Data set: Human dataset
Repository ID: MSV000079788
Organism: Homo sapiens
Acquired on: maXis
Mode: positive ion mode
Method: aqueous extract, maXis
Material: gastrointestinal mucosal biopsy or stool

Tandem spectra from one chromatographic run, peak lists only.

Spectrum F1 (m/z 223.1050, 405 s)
(121.034,11) (122.037,1) (149.029,100) (150.032,11) (151.034,1)

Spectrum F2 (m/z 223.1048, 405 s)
(93.038,1) (121.033,12) (122.038,1) (149.029,100) (150.033,12) (151.035,1)

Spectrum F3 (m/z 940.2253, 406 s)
(102.058,16) (110.075,52) (116.075,62) (120.086,100) (129.107,84) (187.080,14) (207.120,20) (213.097,15) (216.106,17) (217.143,18) (232.122,17) (235.115,15) (277.130,18) (314.147,18)

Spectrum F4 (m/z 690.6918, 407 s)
(110.073,100) (116.073,27) (120.083,87) (129.105,91) (136.078,48) (159.095,23) (166.064,21) (169.136,17) (171.116,17) (185.096,16) (209.105,17) (213.091,23) (237.139,22) (240.139,18)

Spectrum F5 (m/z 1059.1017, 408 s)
(110.073,72) (116.072,49) (120.083,42) (129.104,100) (159.090,19) (187.074,21) (207.116,22) (213.089,36) (237.139,42) (251.153,22) (284.128,20) (319.145,31) (350.228,20) (451.275,21)

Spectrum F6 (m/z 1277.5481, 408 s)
(120.082,100) (129.104,50) (136.078,77) (137.081,32) (183.150,37) (185.132,40) (186.078,32) (226.121,43) (229.126,32) (248.083,33) (284.130,79) (353.183,35) (585.122,54) (649.352,60)

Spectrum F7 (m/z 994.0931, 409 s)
(101.070,48) (110.070,76) (120.080,56) (121.085,46) (129.102,100) (159.090,68) (166.062,58) (171.112,44) (201.124,44) (213.084,62) (237.133,73) (240.134,49) (251.147,80) (451.259,53)

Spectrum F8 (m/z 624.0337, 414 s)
(331.954,3) (351.959,1) (393.970,4) (413.976,3) (415.971,2) (455.987,3) (457.982,1) (475.993,4) (477.989,5) (540.006,12) (541.006,1) (558.015,5) (622.030,100) (624.031,3)

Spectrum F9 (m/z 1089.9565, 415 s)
(119.049,26) (120.080,100) (129.102,49) (173.129,31) (201.123,22) (204.088,22) (227.103,23) (270.106,24) (284.131,22) (716.436,33) (716.950,23) (823.508,38) (997.062,23) (1047.099,27)

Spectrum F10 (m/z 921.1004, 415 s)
(104.053,20) (110.070,19) (120.080,37) (129.102,28) (130.048,40) (136.075,42) (147.076,100) (159.090,56) (217.137,24) (244.091,18) (245.096,34) (246.145,40) (344.165,34) (542.226,16)

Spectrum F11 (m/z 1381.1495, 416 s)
(104.053,37) (120.079,100) (129.103,45) (136.076,50) (147.076,49) (185.127,36) (245.094,34) (246.146,39) (284.124,54) (344.162,51) (366.140,49) (409.201,47) (538.248,41) (707.312,34)

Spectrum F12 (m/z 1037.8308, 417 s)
(104.053,52) (120.080,34) (129.101,27) (147.114,37) (159.091,49) (203.118,23) (217.097,25) (233.165,27) (245.095,100) (246.098,37) (344.164,62) (347.228,28) (413.185,22) (1037.841,43)

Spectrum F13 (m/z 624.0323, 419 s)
(331.955,2) (351.959,1) (393.971,3) (413.976,2) (415.971,2) (455.988,2) (475.993,3) (477.989,4) (540.005,11) (541.008,1) (558.014,4) (622.030,100) (624.033,3)

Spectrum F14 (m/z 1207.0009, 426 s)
(120.083,48) (129.102,100) (136.076,28) (137.078,31) (157.131,24) (159.088,24) (195.115,22) (213.086,29) (254.148,24) (459.258,23) (484.205,23) (514.224,25) (890.488,32) (943.513,23)

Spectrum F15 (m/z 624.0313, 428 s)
(289.942,1) (331.953,2) (351.960,1) (393.970,3) (413.975,2) (415.970,2) (455.986,3) (475.993,3) (477.989,5) (540.005,12) (541.007,1) (558.015,4) (622.030,100) (624.034,2)

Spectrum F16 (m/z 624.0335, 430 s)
(289.943,1) (331.953,2) (351.960,2) (393.971,3) (413.976,2) (415.972,3) (455.986,3) (475.993,4) (477.988,5) (540.006,13) (541.007,1) (558.015,5) (622.030,100) (624.032,3)

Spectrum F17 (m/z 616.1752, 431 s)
(112.045,3) (136.078,3) (251.935,3) (263.850,3) (322.926,3) (498.147,6) (499.151,4) (519.998,3) (543.148,4) (555.168,4) (557.162,34) (558.165,13) (614.181,7) (616.175,100)

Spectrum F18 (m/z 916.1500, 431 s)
(110.071,31) (120.080,69) (129.102,100) (136.075,49) (159.091,85) (171.149,29) (172.115,27) (173.126,20) (185.129,30) (213.087,28) (217.137,40) (226.117,22) (226.153,22) (329.181,22)

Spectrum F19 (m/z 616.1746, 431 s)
(209.099,3) (437.965,2) (477.988,2) (496.273,2) (498.146,4) (544.158,2) (555.167,4) (556.176,2) (557.161,48) (558.163,22) (558.577,2) (559.169,3) (614.183,8) (616.175,100)

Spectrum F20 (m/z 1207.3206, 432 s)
(110.073,27) (120.081,57) (121.087,24) (129.101,100) (136.073,36) (139.054,28) (159.095,31) (204.083,24) (226.123,28) (227.119,29) (276.178,24) (413.191,25) (684.766,24) (931.011,24)

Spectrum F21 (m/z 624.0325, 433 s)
(289.942,1) (331.954,2) (351.960,2) (393.970,4) (413.977,2) (415.972,2) (455.987,3) (475.994,4) (477.989,6) (540.005,16) (541.007,1) (558.016,4) (622.030,100) (624.033,2)

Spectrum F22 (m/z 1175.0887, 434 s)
(110.072,46) (120.081,100) (129.101,54) (136.074,33) (159.087,32) (200.103,36) (201.082,33) (216.098,37) (284.121,40) (297.201,35) (301.148,33) (644.012,42) (752.135,33) (824.006,40)

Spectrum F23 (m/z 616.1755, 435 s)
(498.149,4) (499.151,1) (543.147,1) (544.155,1) (555.164,4) (556.168,1) (556.218,1) (557.162,44) (558.166,16) (559.163,4) (598.172,1) (601.150,1) (614.179,8) (616.175,100)

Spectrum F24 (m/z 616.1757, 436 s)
(498.150,3) (499.152,1) (540.159,1) (543.144,1) (545.153,1) (555.167,3) (556.171,1) (557.163,45) (558.165,15) (559.167,4) (560.175,1) (614.178,6) (616.175,100)

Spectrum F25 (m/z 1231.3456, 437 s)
(129.100,16) (186.122,9) (197.128,8) (421.206,8) (570.175,8) (571.178,28) (572.181,15) (598.159,9) (615.167,100) (616.171,63) (617.167,14) (646.239,8) (1203.771,8) (1231.340,26)

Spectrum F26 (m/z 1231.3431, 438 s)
(120.078,9) (129.100,10) (136.076,10) (168.064,9) (569.185,9) (571.178,24) (572.179,12) (573.178,9) (598.149,8) (613.165,15) (615.166,100) (616.171,52) (617.178,11) (1231.350,33)

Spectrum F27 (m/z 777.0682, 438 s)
(110.071,54) (120.080,80) (129.102,100) (130.064,43) (132.079,24) (136.075,87) (159.090,77) (183.149,37) (187.071,23) (200.139,28) (201.121,23) (217.134,29) (226.118,34) (231.122,33)

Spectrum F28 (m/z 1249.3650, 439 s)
(120.078,42) (129.100,36) (136.075,42) (159.091,28) (200.140,24) (228.169,23) (257.135,23) (558.351,23) (562.832,22) (615.167,37) (616.176,100) (685.355,24) (1231.346,31) (1232.338,39)

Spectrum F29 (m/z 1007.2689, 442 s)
(120.080,100) (129.102,59) (136.076,37) (137.079,23) (185.125,21) (204.135,23) (211.143,21) (216.096,26) (242.150,22) (244.093,34) (315.128,27) (326.168,28) (454.228,26) (794.402,37)

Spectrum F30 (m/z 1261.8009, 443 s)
(129.101,34) (204.133,67) (284.193,35) (314.116,60) (315.126,35) (326.170,100) (454.227,50) (525.265,36) (631.341,50) (741.318,42) (794.402,69) (907.487,58) (1020.571,47) (1091.609,36)
